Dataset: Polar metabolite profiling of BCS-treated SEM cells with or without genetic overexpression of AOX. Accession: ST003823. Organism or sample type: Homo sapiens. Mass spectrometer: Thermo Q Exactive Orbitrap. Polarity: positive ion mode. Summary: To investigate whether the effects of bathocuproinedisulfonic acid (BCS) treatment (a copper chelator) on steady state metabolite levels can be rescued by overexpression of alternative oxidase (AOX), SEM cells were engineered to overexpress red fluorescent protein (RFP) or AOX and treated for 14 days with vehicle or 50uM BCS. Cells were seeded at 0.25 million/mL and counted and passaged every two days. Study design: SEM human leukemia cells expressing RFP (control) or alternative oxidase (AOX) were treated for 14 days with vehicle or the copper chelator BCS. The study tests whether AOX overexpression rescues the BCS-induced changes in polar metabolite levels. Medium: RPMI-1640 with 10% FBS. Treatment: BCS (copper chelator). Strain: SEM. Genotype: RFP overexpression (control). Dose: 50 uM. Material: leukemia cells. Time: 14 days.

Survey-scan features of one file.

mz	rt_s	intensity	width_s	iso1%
88.075	68	1.4e6	149	-
130.159	91	1.1e6	170	-
577.515	104	8.4e5	7	41
790.552	105	6.7e6	9	47
904.583	105	5.9e6	7	55
627.529	105	4.9e6	7	41
887.556	105	2.1e6	7	54
838.548	105	1.3e6	9	58
788.536	105	1.2e6	7	42
885.359	105	1.2e6	7	48
812.537	105	1.1e6	10	55
836.533	105	1.0e6	7	50
840.563	105	9.6e5	9	48
762.520	105	9.0e5	7	47
605.548	105	7.0e5	10	51
625.513	105	6.9e5	9	44
674.278	107	3.0e6	7	29
538.519	107	1.3e6	7	45
902.386	107	1.3e6	6	51
663.449	107	1.2e6	7	47
658.287	107	8.7e5	7	32
676.294	107	7.9e5	7	-
691.306	107	7.5e5	7	-
902.567	107	7.2e5	7	63
520.507	107	7.0e5	7	34
680.472	107	6.3e5	10	48
748.516	107	5.8e5	9	55
768.544	108	9.5e6	13	49
391.282	108	9.2e6	9	29
752.548	108	5.1e6	15	49
724.521	108	4.7e6	12	45
766.528	108	4.0e6	12	60
149.023	108	3.5e6	10	-
750.532	108	2.7e6	10	50
684.195	108	1.1e6	7	-
654.327	108	9.8e5	7	38
778.565	108	9.0e5	16	48
685.196	108	8.8e5	9	48
776.548	108	6.4e5	6	-
672.268	108	6.0e5	7	-
834.594	109	6.0e6	12	51
84.508	109	2.8e6	7	-
794.560	109	2.0e6	13	46
858.590	109	1.9e6	10	58
856.574	109	1.6e6	10	65
854.558	109	1.1e6	10	56
740.516	109	1.1e6	10	39
338.340	109	8.9e5	10	30
764.513	109	6.8e5	9	-
716.516	109	6.3e5	10	55
824.609	109	5.9e5	13	47
760.575	111	8.1e7	13	48
786.592	111	4.8e7	12	49
810.593	111	3.3e7	12	50
808.577	111	3.1e7	10	47
782.560	111	2.6e7	10	52
758.559	111	2.5e7	12	48
442.035	111	1.8e7	7	25
784.575	111	1.3e7	12	45
746.563	111	8.6e6	15	51
806.562	111	6.6e6	10	55
836.604	111	6.3e6	12	50
832.579	111	5.2e6	12	59
474.007	111	4.8e6	10	24
768.580	111	4.7e6	10	51
794.597	111	4.7e6	10	56
772.576	111	4.5e6	12	52
744.548	111	4.4e6	15	62
730.532	111	4.4e6	10	42
774.591	111	4.2e6	13	42
780.544	111	4.2e6	10	49
766.565	111	4.0e6	12	55
756.543	111	3.1e6	10	54
796.612	111	2.7e6	12	52
87.399	111	2.3e6	12	-
744.584	111	2.2e6	12	48
796.575	111	2.2e6	13	41
718.531	111	2.2e6	13	40
792.582	111	1.9e6	10	56
84.620	111	1.8e6	13	-
716.552	111	1.6e6	9	34
89.842	111	1.5e6	10	-
90.065	111	1.5e6	10	-
446.990	111	1.3e6	9	-
830.563	111	1.2e6	12	68
86.951	111	1.2e6	9	-
312.325	111	1.2e6	10	-
860.604	111	1.1e6	13	58
84.284	111	1.1e6	10	-
87.510	111	1.1e6	12	-
87.623	111	1.1e6	12	-
780.581	111	1.0e6	16	44
800.608	111	9.9e5	13	40
798.590	111	9.8e5	12	47
742.532	111	9.0e5	13	36
466.173	111	9.0e5	9	-
406.997	111	9.0e5	7	-
822.593	111	8.3e5	10	55
352.319	111	7.9e5	12	-
702.535	111	7.5e5	10	-
425.009	111	7.4e5	7	-
90.177	111	7.3e5	9	-
89.953	111	6.8e5	7	-
692.550	111	6.7e5	12	-
738.537	111	6.0e5	12	47
732.548	112	2.9e7	10	41
788.607	112	2.5e7	15	41
105.033	112	8.9e6	6	9
706.531	112	6.8e6	12	43
118.065	112	5.5e6	4	12
746.600	112	4.3e6	12	40
434.310	112	4.1e6	10	26
184.073	112	3.6e6	15	-
718.567	112	3.0e6	12	46
401.204	112	2.3e6	9	28
704.516	112	2.0e6	10	46
388.210	112	1.9e6	12	33
421.315	112	1.8e6	9	33
399.248	112	1.5e6	12	26
81.394	112	1.4e6	10	-
352.158	112	1.3e6	9	-
720.546	112	1.3e6	12	62
754.527	112	1.3e6	10	49
124.999	112	1.0e6	12	-
772.611	112	9.6e5	12	44
354.335	112	7.9e5	9	-
336.324	112	6.4e5	16	-
804.545	112	6.3e5	13	61
81.505	112	5.7e5	9	-
163.075	114	6.1e7	12	10
393.284	114	3.2e7	9	26
343.152	114	2.7e7	9	21
376.257	114	1.4e7	9	20
373.173	114	1.6e6	10	22
327.006	114	1.3e6	12	-
502.039	114	8.6e5	9	-
149.059	115	3.0e8	10	11
315.121	115	1.3e8	10	20
332.147	115	9.2e7	10	21
360.179	115	2.0e7	12	20
105.033	115	1.4e7	7	6
118.065	115	7.8e6	7	8
311.184	115	4.4e6	9	17
77.038	115	2.7e6	7	-
441.124	115	2.0e6	10	23
475.085	115	1.6e6	13	29
329.003	115	1.2e6	13	-
437.371	115	7.4e5	9	-
397.176	115	7.2e5	9	-
470.066	117	2.7e6	12	19
701.551	117	2.0e6	13	47
337.103	117	1.6e6	12	-
453.366	117	1.2e6	10	36
171.137	117	9.6e5	13	-
293.195	117	7.8e5	7	-
703.567	118	2.4e7	13	40
218.138	118	1.7e6	9	-
862.616	118	1.6e6	15	44
78.174	118	1.2e6	12	-
675.535	118	1.2e6	13	-
358.366	118	1.0e6	13	26
731.600	118	9.9e5	16	-
717.584	118	6.9e5	12	-
205.158	118	6.7e5	10	-
689.551	118	6.6e5	12	-
106.013	118	6.5e5	7	-
162.076	118	6.2e5	9	-
384.293	118	6.0e5	7	-
84.507	118	5.8e5	21	-
239.127	120	6.2e6	7	14
813.676	120	1.4e6	24	60
501.114	120	6.6e5	12	-
209.153	120	6.0e5	9	-
191.164	120	5.9e5	7	-
228.195	121	1.4e7	10	13
309.226	121	2.1e6	9	13
193.158	121	9.1e5	10	-
211.169	121	8.2e5	13	-
280.135	121	6.6e5	15	-
264.078	123	5.4e6	9	17
348.063	123	1.9e6	10	18
254.211	123	1.8e6	9	21
217.106	123	1.6e6	12	12
192.138	123	1.2e6	9	-
214.180	123	1.1e6	10	19
299.231	123	8.3e5	9	-
787.656	123	7.1e5	19	-
175.148	123	6.7e5	12	-
378.985	123	6.6e5	9	-
335.104	124	1.2e7	7	18
160.042	124	9.3e6	7	7
176.070	124	4.2e6	7	10
524.369	124	2.6e6	9	34
272.221	124	2.0e6	7	-
242.174	124	1.3e6	9	-
295.210	124	1.1e6	7	-
357.086	124	1.1e6	6	-
296.130	124	1.0e6	12	21
356.012	124	8.7e5	9	-
522.354	124	8.5e5	10	26
